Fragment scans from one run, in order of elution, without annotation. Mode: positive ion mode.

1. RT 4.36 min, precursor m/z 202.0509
81.0685:65
111.0810:71
115.9843:61
150.0048:43
159.9715:54
177.9498:32
183.0801:58
185.0762:52
186.1579:77
202.0489:999

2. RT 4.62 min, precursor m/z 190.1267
167.9535:348
185.9745:151
190.1268:999

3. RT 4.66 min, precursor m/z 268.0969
95.0862:921
111.1198:812
167.0674:578
169.0811:531
184.1119:999
212.1115:796
233.1919:609

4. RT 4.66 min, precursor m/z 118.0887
118.0686:347
118.0862:999
118.1217:136
118.1494:28

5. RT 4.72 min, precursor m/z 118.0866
118.0543:261
118.0880:999
118.1263:116
118.2659:55

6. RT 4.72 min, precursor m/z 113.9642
96.8620:126
113.9661:999

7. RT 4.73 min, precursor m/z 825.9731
227.9300:617
238.9632:970
248.9158:764
248.9740:764
249.8881:999
312.9275:823
441.2850:617
507.2364:676
561.9375:705
576.7806:661
579.9213:646
581.9401:940
583.9243:749
632.0732:808
638.6800:808
693.9661:588
768.8983:896
823.0110:691

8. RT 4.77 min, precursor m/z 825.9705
161.0336:150
263.8979:95
273.8817:95
329.9023:93
340.9076:93
357.9030:134
381.9289:80
462.9095:126
469.9235:150
579.9393:101
581.9339:168
677.9303:98
693.9391:142
717.3880:108
769.7775:90
790.9761:101
792.8159:88
825.9626:999

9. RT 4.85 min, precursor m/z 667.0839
229.9211:138
245.9361:86
254.9269:102
311.9584:96
313.1105:112
393.9578:110
402.7215:110
413.9810:116
415.9777:134
416.9456:90
434.9686:82
475.9821:136
493.9984:86
521.8348:100
575.9187:116
622.0366:999
622.9405:102
623.0306:392

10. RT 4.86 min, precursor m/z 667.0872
176.0566:112
185.9966:120
232.9814:133
243.9477:107
248.0206:204
275.9000:146
285.9113:105
311.9601:100
420.9918:143
475.9986:115
536.7379:107
557.9564:186
558.0265:123
587.2607:95
600.7005:95
622.0270:999
623.9802:95
626.9833:143

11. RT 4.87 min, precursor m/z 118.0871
100.0451:165
118.0863:999

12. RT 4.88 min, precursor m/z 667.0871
190.9742:93
191.9605:108
228.9236:93
250.9128:95
265.9417:102
269.9305:100
281.9774:97
291.9224:106
292.1837:87
335.2267:97
351.9384:112
414.9480:106
478.9973:87
539.9964:83
541.0062:97
622.0253:999
623.0342:219
624.0211:102

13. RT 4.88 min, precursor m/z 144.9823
96.9373:59
103.9559:196
121.9649:999
122.9641:73
123.9654:43
131.9601:113
144.9848:503

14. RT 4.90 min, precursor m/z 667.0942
206.9657:113
227.9295:69
247.9444:69
263.9617:125
269.9410:254
271.9281:88
334.9125:88
336.9628:108
358.7730:85
393.9642:125
427.9822:92
455.9739:73
478.0009:104
540.9858:73
605.8924:71
608.7142:81
622.0231:999
623.0386:173

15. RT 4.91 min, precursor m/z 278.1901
105.0694:811
117.0664:64
179.0903:258
180.0968:311
181.0161:113
189.0928:64
190.0863:220
202.0733:269
205.0969:161
233.1347:999
234.1249:150
236.0463:327
237.0074:231
243.1091:333
274.8450:247

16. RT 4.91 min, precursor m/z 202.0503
115.9844:99
143.1436:99
177.9750:196
178.9500:198
202.0480:999

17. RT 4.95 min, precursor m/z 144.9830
98.0575:66
103.9554:38
121.9670:715
123.9589:28
131.9585:67
134.0121:57
144.9807:999

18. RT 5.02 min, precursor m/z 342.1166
168.0856:53
184.0909:39
184.1133:51
212.1084:48
242.0262:36
256.0514:29
256.0847:35
268.0356:58
268.0943:999
269.0995:214
280.0616:29
286.1085:175
326.0148:29
326.0500:70
327.0854:37
329.0556:43
330.0358:50
340.0490:52

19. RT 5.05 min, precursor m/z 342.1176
158.0943:129
169.0819:101
175.0778:126
184.1148:386
212.1033:157
240.0131:118
240.0875:207
256.0492:145
258.0671:171
268.1012:999
269.0992:361
286.1086:260
290.0102:134
306.0425:134
320.9756:137
322.0372:176
326.0092:271
342.1226:263

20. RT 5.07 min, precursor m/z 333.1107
184.1136:999
255.1677:477
268.0937:621
269.0536:400
287.0564:488
287.1164:522
292.0809:522
296.0131:411
317.1701:544
317.2196:322
323.0157:799
331.2112:311

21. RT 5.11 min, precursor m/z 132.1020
86.0956:194
121.9673:214
122.9932:19
132.1035:999

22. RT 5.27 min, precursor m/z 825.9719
245.8585:132
300.0131:84
337.9091:160
387.8341:118
395.1076:124
409.1124:104
450.9298:76
551.9216:110
555.1078:107
579.9295:110
582.9197:87
584.9182:132
642.0668:101
651.7094:101
693.9125:115
693.9374:129
781.4125:93
825.9722:999

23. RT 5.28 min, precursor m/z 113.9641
90.9446:212
113.9642:999

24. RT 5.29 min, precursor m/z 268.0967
83.0576:158
95.0806:134
156.0743:113
157.0436:108
185.1130:150
204.8348:150
212.0919:140
240.1074:137
268.0986:999

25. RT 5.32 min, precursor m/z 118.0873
76.9328:153
118.0870:999

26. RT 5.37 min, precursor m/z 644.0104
166.0928:310
247.8666:141
357.8018:265
383.9417:181
407.8404:159
439.1219:318
460.0522:49
525.0260:212
602.9578:119
617.9155:230
644.0060:999

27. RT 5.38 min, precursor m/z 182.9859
96.9714:70
131.9769:94
140.9550:55
141.9583:441
143.1857:60
148.9799:151
158.9759:117
159.9687:999
161.8971:94
171.9568:76
176.9841:128
177.9509:120
178.9867:115
181.0789:52

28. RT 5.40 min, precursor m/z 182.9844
95.0835:134
114.9456:119
115.9848:146
141.9504:119
142.9661:116
153.9526:137
156.9705:125
159.0214:170
159.9707:999
160.1921:54
176.9774:107
177.9512:137
179.0062:104

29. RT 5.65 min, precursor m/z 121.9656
117.9698:117
121.9664:999

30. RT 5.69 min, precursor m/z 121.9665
90.9485:149
105.0706:234
112.9692:112
113.9605:279
121.9688:999

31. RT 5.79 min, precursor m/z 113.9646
89.9494:435
90.9443:393
108.9589:333
113.9642:999

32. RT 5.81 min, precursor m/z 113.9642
113.9616:999
114.0699:241
114.0929:685

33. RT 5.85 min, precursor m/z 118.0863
92.0507:83
118.0859:999

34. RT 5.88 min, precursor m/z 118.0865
89.2775:86
98.9547:129
118.0839:999

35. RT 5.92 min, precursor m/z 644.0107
217.1415:983
297.1399:628
303.9296:548
362.6791:564
372.7378:258
379.0116:999
459.9443:419
472.2118:177
477.8640:451
485.6724:306
500.0876:483
543.2603:451
548.5379:483
557.7023:532
597.0262:741
623.0520:564
638.7545:387

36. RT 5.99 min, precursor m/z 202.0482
100.0076:106
141.9360:162
177.9816:106
183.1466:128
184.0148:87
202.0494:999

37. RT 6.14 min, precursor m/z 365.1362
206.9352:98
297.8666:73
324.0452:70
341.2316:73
363.1977:58
365.1316:999

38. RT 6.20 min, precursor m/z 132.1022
86.0988:195
87.0950:192
121.9661:999
122.0008:54
123.8315:95
132.1041:948

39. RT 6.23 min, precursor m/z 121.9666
99.9464:80
103.9593:94
104.9456:34
113.9672:67
117.9535:80
121.9673:999

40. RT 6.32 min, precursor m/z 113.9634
80.9348:594
81.9798:999
90.9465:915
91.9490:333
95.0162:820
107.9594:500

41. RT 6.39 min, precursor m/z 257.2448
93.0746:500
103.0774:749
122.9654:723
149.1323:999
192.9951:236
208.0125:749
240.0990:460

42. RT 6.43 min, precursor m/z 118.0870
118.0515:146
118.0862:999
118.1234:111
118.3241:52

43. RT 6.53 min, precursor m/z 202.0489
87.0200:119
160.8974:91
161.1015:72
161.9302:49
171.9599:72
177.9537:67
202.0487:999

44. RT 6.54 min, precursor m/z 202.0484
96.0396:149
107.0513:29
149.9841:133
177.9567:125
177.9865:106
202.0482:999

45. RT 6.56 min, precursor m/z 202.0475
89.0590:175
155.9729:165
180.0143:195
202.0457:999

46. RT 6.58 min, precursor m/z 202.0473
131.9551:83
142.9711:86
157.1054:210
178.9494:180
183.0981:293
183.2054:45
202.0469:999

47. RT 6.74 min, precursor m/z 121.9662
113.9638:136
121.9651:999

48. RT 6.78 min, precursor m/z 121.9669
82.7580:40
113.9653:37
121.9670:999

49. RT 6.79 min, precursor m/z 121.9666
103.9464:69
113.9647:126
121.9672:999

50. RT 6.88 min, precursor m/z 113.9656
90.9368:297
113.9639:999

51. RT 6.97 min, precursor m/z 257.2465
115.0755:999
129.0812:705
187.1721:461
195.1664:794
214.9622:756
215.2195:743

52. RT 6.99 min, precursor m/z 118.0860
89.8975:145
114.9459:122
118.0863:999

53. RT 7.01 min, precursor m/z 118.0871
80.9280:56
98.9432:131
118.0866:999

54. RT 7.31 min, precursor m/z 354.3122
209.1112:86
222.0526:158
277.8511:126
287.1432:147
290.0826:165
315.3291:61
327.1417:50
327.7616:111
331.3120:169
350.2934:158
354.3139:999

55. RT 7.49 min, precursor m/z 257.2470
89.0570:234
157.9389:190
173.9733:159
220.2014:194
257.2436:999

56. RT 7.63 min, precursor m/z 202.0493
86.0959:163
141.0989:135
150.9598:119
174.0588:176
195.9794:157
202.0502:999

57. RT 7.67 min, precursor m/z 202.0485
180.0169:207
202.0475:999

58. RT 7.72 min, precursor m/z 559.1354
195.1135:173
196.8526:166
200.1308:248
225.0658:327
226.0525:200
254.8322:142
283.0378:100
287.0015:100
290.0055:166
331.1026:139
356.0662:136
357.0700:272
371.0955:215
373.1041:203
374.0891:166
401.6717:106
409.0351:173
559.1313:999

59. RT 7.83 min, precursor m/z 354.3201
80.9369:183
113.0230:142
199.9532:128
234.0268:232
237.8750:138
258.8079:118
297.1279:128
313.2978:121
315.2972:159
331.2494:228
331.2988:688
332.2999:245
349.3114:187
354.3185:999

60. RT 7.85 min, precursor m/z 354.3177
95.0121:166
97.0980:182
99.0635:91
147.1091:294
246.2279:166
287.2779:228
295.2849:199
303.2856:124
313.2819:199
313.3023:228
331.2170:228
331.3038:999
332.3071:332
336.1830:50
349.3218:182
354.3210:477

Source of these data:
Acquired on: maXis
Run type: pooled QC
Study: Staphylococcus healthy skin isolates
